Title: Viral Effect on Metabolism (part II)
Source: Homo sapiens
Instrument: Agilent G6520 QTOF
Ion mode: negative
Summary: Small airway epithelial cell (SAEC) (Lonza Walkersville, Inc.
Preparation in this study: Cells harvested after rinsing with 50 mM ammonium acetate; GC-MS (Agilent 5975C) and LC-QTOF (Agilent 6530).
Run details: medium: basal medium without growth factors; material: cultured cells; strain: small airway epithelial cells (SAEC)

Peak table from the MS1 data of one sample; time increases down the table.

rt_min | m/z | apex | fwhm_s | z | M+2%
27.03 | 760.440 | 1.3e3 | 8 | - | -
27.03 | 634.377 | 1.3e3 | 74 | - | -
27.03 | 401.278 | 1.3e3 | 10 | - | -
27.03 | 661.369 | 1.3e3 | 62 | - | -
27.03 | 557.315 | 1.3e3 | 17 | - | -
27.03 | 494.288 | 1.2e3 | 17 | - | -
27.03 | 567.308 | 1.1e3 | 17 | - | -
27.05 | 271.228 | 2.0e3 | 19 | - | -
27.05 | 443.284 | 1.3e3 | 24 | - | -
27.05 | 509.303 | 1.3e3 | 14 | - | -
27.05 | 633.389 | 1.3e3 | 81 | - | -
27.05 | 494.297 | 1.3e3 | 6 | - | -
27.05 | 213.187 | 1.2e3 | 17 | - | -
27.05 | 400.238 | 1.2e3 | 38 | - | -
27.06 | 279.162 | 2.2e3 | 5 | - | -
27.06 | 431.273 | 1.8e3 | 16 | - | -
27.06 | 574.311 | 1.5e3 | 77 | - | -
27.06 | 647.362 | 1.3e3 | 8 | - | -
27.06 | 479.288 | 1.2e3 | 20 | - | -
27.06 | 662.369 | 1.1e3 | 82 | - | -
27.08 | 334.145 | 2.4e3 | 357 | - | -
27.08 | 464.297 | 2.0e3 | 41 | - | -
27.08 | 617.358 | 1.7e3 | 36 | - | -
27.08 | 337.223 | 1.5e3 | 8 | - | -
27.08 | 277.062 | 1.4e3 | 9 | - | -
27.08 | 647.351 | 1.4e3 | 25 | - | -
27.08 | 512.288 | 1.2e3 | 35 | - | -
27.08 | 646.342 | 1.1e3 | 7 | - | -
27.08 | 344.275 | 1.1e3 | 4 | - | -
27.10 | 583.231 | 2.1e3 | 11 | - | -
27.10 | 532.272 | 2.0e3 | 6 | - | -
27.10 | 467.147 | 2.0e3 | 9 | - | -
27.10 | 537.330 | 1.7e3 | 36 | - | -
27.10 | 514.296 | 1.6e3 | 10 | - | -
27.10 | 781.472 | 1.5e3 | 166 | - | -
27.10 | 597.250 | 1.5e3 | 15 | - | -
27.10 | 699.422 | 1.4e3 | 16 | - | -
27.10 | 437.269 | 1.3e3 | 20 | - | -
27.10 | 604.328 | 1.1e3 | 18 | - | -
27.11 | 178.987 | 2.3e3 | 71 | - | -
